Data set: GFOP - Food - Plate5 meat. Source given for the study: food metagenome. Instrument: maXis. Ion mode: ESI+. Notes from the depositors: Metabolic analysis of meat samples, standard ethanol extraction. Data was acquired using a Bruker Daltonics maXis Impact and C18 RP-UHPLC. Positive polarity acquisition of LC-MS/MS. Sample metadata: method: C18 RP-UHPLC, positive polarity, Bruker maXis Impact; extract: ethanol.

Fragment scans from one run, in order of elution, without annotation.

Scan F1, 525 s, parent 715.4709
FAINT [0-15%]: 311.300, 199.172, 227.204, 283.265, 312.300, 133.085, 679.431, 574.505, 573.497, 185.079, 678.424, 349.185. MODERATE [15-50%]: 184.076. INTENSE [50-100%]: 715.470.

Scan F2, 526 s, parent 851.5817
FAINT [0-15%]: 283.268, 284.271, 184.074, 133.088, 848.554, 227.203, 849.515, 285.277, 847.552, 849.838, 89.061. INTENSE [50-100%]: 851.582.

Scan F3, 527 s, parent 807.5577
FAINT [0-15%]: 284.273, 283.269, 227.204, 804.520, 185.079, 805.824, 285.276, 311.299, 803.525, 133.087, 805.494, 803.600, 623.521. MODERATE [15-50%]: 184.075. INTENSE [50-100%]: 807.556.

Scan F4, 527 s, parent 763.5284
FAINT [0-15%]: 184.077, 626.532, 339.295, 284.271, 283.267, 311.299, 265.258, 627.533, 285.275, 89.062, 133.089, 340.299, 761.495, 203.178, 361.277, 149.134, 760.496, 185.080, 330.285, 393.309, 97.103, 227.206, 119.090, 164.009, 109.103, 269.230. MODERATE [15-50%]: 625.530. INTENSE [50-100%]: 763.530.

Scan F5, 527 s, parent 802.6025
FAINT [0-15%]: 284.271, 185.079, 133.089, 802.596, 227.202, 89.062, 177.117, 785.580, 361.292, 199.173, 178.125, 341.312. MODERATE [15-50%]: 283.268. INTENSE [50-100%]: 184.076.

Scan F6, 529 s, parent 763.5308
FAINT [0-15%]: 760.510, 330.283, 627.534, 283.269, 265.253, 340.301, 311.297, 284.270, 761.499, 227.204, 761.463, 269.225, 185.081, 621.491, 119.085, 203.183, 761.569, 91.056, 759.505, 171.120, 125.005, 337.275, 625.429. MODERATE [15-50%]: 339.294, 184.077, 626.532. INTENSE [50-100%]: 763.531, 625.529.

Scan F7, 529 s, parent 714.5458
FAINT [0-15%]: 133.088, 89.062, 697.521, 177.115, 311.303, 714.555, 285.273, 227.204, 327.296, 185.081, 221.143, 573.486, 574.497, 199.174, 415.348. MODERATE [15-50%]: 284.271, 184.076. INTENSE [50-100%]: 283.267.

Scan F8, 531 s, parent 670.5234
FAINT [0-15%]: 227.203, 199.171, 622.044, 89.062, 644.726, 255.240, 623.034, 171.140, 133.091, 670.525, 177.119, 668.602, 630.393. MODERATE [15-50%]: 284.272. INTENSE [50-100%]: 283.268.

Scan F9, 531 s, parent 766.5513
FAINT [0-15%]: 627.536, 203.185, 340.300, 330.279, 309.284, 623.509, 227.203, 308.298, 119.089, 109.102, 265.257, 135.120, 133.103, 81.073, 121.103, 393.306, 269.235, 107.089, 97.104, 764.566, 163.152, 480.310, 310.298, 624.510. MODERATE [15-50%]: 626.534, 184.075, 339.293. INTENSE [50-100%]: 625.529.

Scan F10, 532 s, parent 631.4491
FAINT [0-15%]: 227.203, 199.172, 311.298, 283.271, 228.210, 284.271, 171.137. INTENSE [50-100%]: 631.451.

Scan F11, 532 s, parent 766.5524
FAINT [0-15%]: 340.298, 265.257, 203.184, 330.284, 147.118, 308.299, 121.103, 185.081, 227.204, 393.302, 623.499, 135.119, 626.447, 119.083, 133.103, 95.088, 361.289, 247.242, 623.536, 269.233, 109.103, 151.153, 149.134. MODERATE [15-50%]: 626.535, 339.295, 184.076, 627.538. INTENSE [50-100%]: 625.529.

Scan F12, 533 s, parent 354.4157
FAINT [0-15%]: 184.078, 264.275, 125.001, 130.162, 265.273. INTENSE [50-100%]: 354.415.

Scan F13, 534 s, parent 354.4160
FAINT [0-15%]: 264.273, 265.275, 242.290, 130.162, 117.075. MODERATE [15-50%]: 184.077. INTENSE [50-100%]: 354.416.

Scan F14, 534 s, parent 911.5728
FAINT [0-15%]: 611.550, 255.235, 171.141, 909.090, 307.305, 228.208, 200.177, 612.553, 909.574, 133.089, 188.097, 562.306, 177.115, 845.533, 604.549, 95.088, 605.562, 609.542, 889.557, 830.589, 846.026, 908.561, 279.271, 361.281, 220.043. MODERATE [15-50%]: 227.204, 199.173. INTENSE [50-100%]: 911.571.

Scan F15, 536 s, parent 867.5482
FAINT [0-15%]: 228.209, 133.088, 200.176, 171.141, 255.235, 177.115, 865.051, 864.533, 865.536, 89.062, 155.145, 866.047, 393.218, 481.269, 525.301, 243.128, 305.163, 287.155, 331.181, 87.048, 183.178, 561.537, 846.032, 845.525, 725.577. MODERATE [15-50%]: 199.173, 227.205. INTENSE [50-100%]: 867.545.

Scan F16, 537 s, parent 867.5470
FAINT [0-15%]: 228.209, 171.141, 255.237, 200.175, 133.088, 155.148, 177.116, 865.048, 865.566, 865.536, 184.077, 256.240, 89.061, 725.566, 437.244, 481.272, 864.537, 866.032, 856.553, 619.416, 845.526, 227.151, 393.219, 95.089, 243.129. MODERATE [15-50%]: 227.205, 199.174. INTENSE [50-100%]: 867.547.

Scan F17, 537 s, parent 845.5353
FAINT [0-15%]: 228.208, 184.077, 255.237, 133.089, 200.175, 171.141, 843.041, 177.116, 89.062, 843.539, 183.177, 842.518, 95.088, 525.304, 779.493, 437.243, 481.272, 256.238, 725.570, 305.162, 155.073, 155.144, 229.206, 331.182, 393.214. MODERATE [15-50%]: 227.205, 199.173. INTENSE [50-100%]: 845.533.

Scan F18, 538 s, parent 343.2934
FAINT [0-15%]: 324.331, 265.281, 98.988, 86.098, 256.268. MODERATE [15-50%]: 125.002. INTENSE [50-100%]: 184.077, 264.273.

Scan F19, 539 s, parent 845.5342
FAINT [0-15%]: 255.237, 171.142, 184.077, 228.209, 133.088, 200.175, 89.062, 183.179, 177.118, 823.522, 437.247, 843.539, 842.514, 256.240, 843.036, 525.297, 305.165, 155.146, 481.276, 802.016, 503.334, 287.157, 547.354, 779.485, 95.087. MODERATE [15-50%]: 227.205, 199.173. INTENSE [50-100%]: 845.534.

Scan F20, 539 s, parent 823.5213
FAINT [0-15%]: 184.077, 228.207, 255.237, 171.142, 200.178, 133.088, 305.987, 820.505, 177.115, 821.522, 155.145, 821.011, 256.241, 183.176, 481.273, 443.306, 525.297, 229.211, 349.190, 437.245, 89.063, 331.182, 645.499, 619.416, 569.327. MODERATE [15-50%]: 227.206, 199.173. INTENSE [50-100%]: 823.519.

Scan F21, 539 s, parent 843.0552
FAINT [0-15%]: 200.175, 228.209, 133.089, 89.062, 177.116, 843.049, 256.240, 481.275, 155.148, 725.572, 183.178, 437.241, 666.497, 802.009, 525.300, 172.146, 375.209, 227.164, 229.210, 551.317, 331.186, 137.063, 243.124. MODERATE [15-50%]: 171.142, 255.236, 184.077. INTENSE [50-100%]: 199.173, 227.205.

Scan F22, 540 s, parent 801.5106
FAINT [0-15%]: 228.210, 255.237, 133.088, 171.142, 185.081, 284.003, 200.178, 799.492, 89.063, 155.149, 183.179, 798.996, 261.133, 361.283, 393.217, 256.240, 177.117, 481.274, 437.249, 798.502, 125.003, 243.129, 146.986, 443.311. MODERATE [15-50%]: 199.174, 227.206. INTENSE [50-100%]: 801.508, 184.078.

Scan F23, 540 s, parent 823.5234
FAINT [0-15%]: 255.238, 171.142, 228.209, 184.078, 305.986, 200.176, 133.089, 256.242, 89.062, 821.033, 437.246, 481.277, 820.519, 172.144, 155.148, 801.510, 821.507, 177.113, 183.179, 87.045, 393.223, 349.187, 645.499, 697.378, 525.299. MODERATE [15-50%]: 227.206, 199.174. INTENSE [50-100%]: 823.522.

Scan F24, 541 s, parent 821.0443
FAINT [0-15%]: 200.176, 133.088, 305.989, 256.242, 177.116, 155.145, 89.063, 481.270, 525.303, 183.179, 393.221, 419.237, 375.212, 221.141, 757.486, 172.146, 437.245, 287.154, 779.491, 243.126, 95.089, 812.532. MODERATE [15-50%]: 255.239, 171.142, 184.077, 228.210. INTENSE [50-100%]: 227.206, 199.174.

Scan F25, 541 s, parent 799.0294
FAINT [0-15%]: 228.210, 171.143, 200.178, 133.089, 185.081, 89.063, 155.147, 177.116, 284.008, 437.247, 256.239, 361.279, 184.045, 481.278, 349.188, 525.299, 183.181, 443.309, 243.201, 243.128, 375.212, 305.167, 131.074, 229.212. MODERATE [15-50%]: 255.238. INTENSE [50-100%]: 227.207, 199.174, 184.077.

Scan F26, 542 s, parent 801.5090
FAINT [0-15%]: 255.237, 171.142, 228.210, 200.175, 133.088, 185.081, 155.147, 361.282, 284.006, 177.117, 256.242, 799.499, 125.002, 800.005, 89.063, 481.269, 779.998, 437.246, 798.999, 172.143, 798.497, 619.483, 779.491, 743.481. MODERATE [15-50%]: 227.206, 199.173. INTENSE [50-100%]: 801.510, 184.078.

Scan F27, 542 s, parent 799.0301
FAINT [0-15%]: 228.210, 133.089, 200.178, 256.241, 177.118, 481.271, 89.063, 393.224, 185.081, 284.006, 361.282, 799.021, 183.178, 155.145, 619.483, 437.247, 459.307, 287.159, 713.458, 243.125, 757.469, 757.982, 735.468. MODERATE [15-50%]: 255.240, 171.142. INTENSE [50-100%]: 184.077, 199.174, 227.206.

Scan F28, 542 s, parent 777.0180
FAINT [0-15%]: 228.210, 171.143, 200.178, 133.087, 185.081, 155.146, 385.280, 183.177, 89.063, 331.183, 481.275, 256.243, 177.115, 437.245, 375.212, 137.063, 261.137, 719.479, 349.193, 199.099, 172.147, 419.237, 386.287, 111.044. MODERATE [15-50%]: 255.239. INTENSE [50-100%]: 184.078, 227.206, 199.174.

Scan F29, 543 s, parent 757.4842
FAINT [0-15%]: 255.238, 228.210, 171.142, 200.176, 185.079, 155.146, 133.089, 183.177, 125.003, 89.062, 754.473, 256.246, 755.456, 95.088, 186.084. MODERATE [15-50%]: 227.206, 199.174. INTENSE [50-100%]: 184.077, 757.482.

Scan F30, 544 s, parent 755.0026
FAINT [0-15%]: 255.238, 171.142, 228.209, 185.080, 89.062, 133.087, 200.179, 125.003, 256.241, 183.178, 177.117, 155.144, 137.063, 305.162, 725.577, 693.463. MODERATE [15-50%]: 227.205, 199.174. INTENSE [50-100%]: 184.078.
